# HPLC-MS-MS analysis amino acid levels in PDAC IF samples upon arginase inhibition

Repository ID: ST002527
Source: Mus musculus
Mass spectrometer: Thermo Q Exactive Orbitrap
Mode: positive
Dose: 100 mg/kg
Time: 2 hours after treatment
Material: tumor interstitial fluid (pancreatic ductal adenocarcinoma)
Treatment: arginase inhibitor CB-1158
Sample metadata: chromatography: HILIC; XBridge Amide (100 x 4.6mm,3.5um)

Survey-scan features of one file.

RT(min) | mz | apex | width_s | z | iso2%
12.16 | 147.1062 | 1.9e5 | 10 | - | -
12.16 | 167.1031 | 1.1e5 | 31 | - | -
12.16 | 368.1917 | 9.6e4 | 25 | - | -
12.16 | 157.1307 | 9.0e4 | 15 | - | -
12.16 | 324.1580 | 6.6e4 | 145 | - | -
12.16 | 245.0646 | 6.4e4 | 32 | - | -
12.16 | 183.1200 | 6.2e4 | 27 | - | -
12.16 | 309.1648 | 6.0e4 | 19 | - | -
12.16 | 177.1089 | 5.3e4 | 23 | - | -
12.16 | 252.1436 | 4.8e4 | 53 | - | -
12.16 | 418.2423 | 4.4e4 | 79 | - | -
12.16 | 183.1266 | 4.3e4 | 21 | - | -
12.16 | 115.0631 | 3.4e4 | 15 | - | -
12.16 | 87.0916 | 3.1e4 | 102 | - | -
12.18 | 207.1087 | 4.7e5 | 34 | - | -
12.18 | 154.1296 | 2.1e5 | 26 | - | -
12.18 | 187.1309 | 1.7e5 | 31 | - | -
12.18 | 213.0743 | 1.5e5 | 35 | - | -
12.18 | 330.1771 | 8.0e4 | 29 | - | -
12.18 | 155.1214 | 8.0e4 | 12 | - | -
12.18 | 147.1330 | 4.9e4 | 24 | - | -
12.18 | 163.1073 | 4.0e4 | 33 | - | -
12.18 | 338.1914 | 4.0e4 | 24 | - | -
12.21 | 184.1297 | 6.1e5 | 31 | - | -
12.21 | 223.0826 | 4.1e5 | 34 | - | -
12.21 | 286.2129 | 1.7e5 | 25 | - | -
12.21 | 176.1159 | 1.5e5 | 22 | - | -
12.21 | 137.1162 | 1.2e5 | 26 | - | -
12.21 | 419.3145 | 9.2e4 | 197 | - | -
12.21 | 169.0941 | 8.0e4 | 18 | - | -
12.21 | 185.2194 | 6.4e4 | 19 | - | -
12.21 | 130.0911 | 5.8e4 | 29 | - | -
12.21 | 101.1072 | 5.8e4 | 25 | - | -
12.21 | 324.2269 | 5.6e4 | 26 | - | -
12.21 | 89.0911 | 3.7e4 | 33 | - | -
12.21 | 167.0890 | 3.6e4 | 28 | - | -
12.21 | 260.0662 | 3.1e4 | 12 | - | -
12.21 | 138.0483 | 2.8e4 | 15 | - | -
12.23 | 148.1096 | 1.9e5 | 29 | - | -
12.23 | 90.0944 | 1.9e5 | 46 | - | -
12.23 | 138.1051 | 1.4e5 | 34 | - | -
12.23 | 207.0502 | 1.4e5 | 32 | - | -
12.23 | 175.1105 | 1.3e5 | 26 | - | -
12.23 | 136.0999 | 1.2e5 | 31 | - | -
12.23 | 245.0804 | 1.1e5 | 36 | - | -
12.23 | 286.1067 | 5.7e4 | 25 | - | -
12.23 | 185.0977 | 5.5e4 | 25 | - | -
12.23 | 359.2377 | 5.2e4 | 19 | - | -
12.23 | 283.0942 | 3.3e4 | 9 | - | -
12.23 | 99.0915 | 3.1e4 | 13 | - | -
12.23 | 135.0875 | 2.9e4 | 19 | - | -
12.26 | 84.0807 | 5.6e5 | 36 | 1 | -
12.26 | 191.0763 | 1.4e5 | 37 | - | -
12.26 | 185.1428 | 5.0e4 | 10 | - | -
12.26 | 241.0306 | 3.8e4 | 13 | - | -
12.26 | 225.0806 | 3.1e4 | 23 | - | -
12.26 | 162.1256 | 2.8e4 | 10 | - | -
12.28 | 197.1003 | 1.9e5 | 35 | - | -
12.28 | 147.1174 | 1.5e5 | 28 | - | -
12.28 | 175.1250 | 8.3e4 | 28 | - | -
12.28 | 215.0643 | 7.3e4 | 32 | - | -
12.28 | 368.1321 | 3.3e4 | 22 | - | -
12.28 | 206.1054 | 2.9e4 | 7 | - | -
12.30 | 185.1336 | 1.9e5 | 34 | - | -
12.30 | 185.0338 | 6.5e4 | 31 | - | -
12.30 | 253.0946 | 5.9e4 | 37 | - | -
12.30 | 147.0464 | 4.5e4 | 30 | - | -
12.30 | 138.1156 | 3.6e4 | 22 | - | -
12.30 | 149.1195 | 3.5e4 | 27 | - | -
12.30 | 291.1795 | 3.3e4 | 18 | - | -
12.35 | 369.2481 | 2.6e5 | 27 | - | -
12.35 | 140.1706 | 1.6e5 | 8 | - | -
12.35 | 140.1277 | 9.8e4 | 24 | - | -
12.35 | 185.2221 | 6.5e4 | 19 | - | -
12.35 | 147.0927 | 4.3e4 | 16 | - | -
12.35 | 294.1210 | 3.2e4 | 6 | - | -
12.40 | 210.1958 | 4.3e4 | 28 | - | -
12.40 | 185.1567 | 3.4e4 | 17 | - | -
12.40 | 223.2728 | 2.7e4 | 60 | - | -
12.48 | 140.1025 | 3.4e5 | 27 | - | -
12.48 | 139.3378 | 5.8e4 | 12 | - | -
12.48 | 175.1113 | 5.7e4 | 30 | - | -
12.48 | 140.8842 | 5.4e4 | 16 | - | -
12.48 | 209.1279 | 3.2e4 | 39 | - | -
12.48 | 244.0108 | 3.0e4 | 6 | - | -
12.48 | 433.3299 | 2.8e4 | 100 | - | -
12.48 | 210.2666 | 2.7e4 | 60 | - | -
12.50 | 370.2519 | 4.7e4 | 19 | - | -
12.50 | 146.1708 | 4.3e4 | 12 | - | -
12.50 | 227.2226 | 3.2e4 | 72 | - | -
12.53 | 99.0915 | 3.2e4 | 24 | - | -
12.55 | 80.0493 | 7.4e4 | 63 | - | -
12.58 | 375.0970 | 2.8e4 | 32 | - | -
12.68 | 132.0767 | 4.1e4 | 24 | - | -
12.70 | 82.9448 | 6.3e4 | 21 | - | -
12.70 | 184.0806 | 3.5e4 | 38 | - | -
12.70 | 132.1064 | 3.0e4 | 44 | - | -
12.73 | 181.0354 | 3.1e4 | 35 | - | -
12.78 | 325.1596 | 9.8e4 | 22 | - | -
12.80 | 140.1026 | 1.4e5 | 26 | - | -
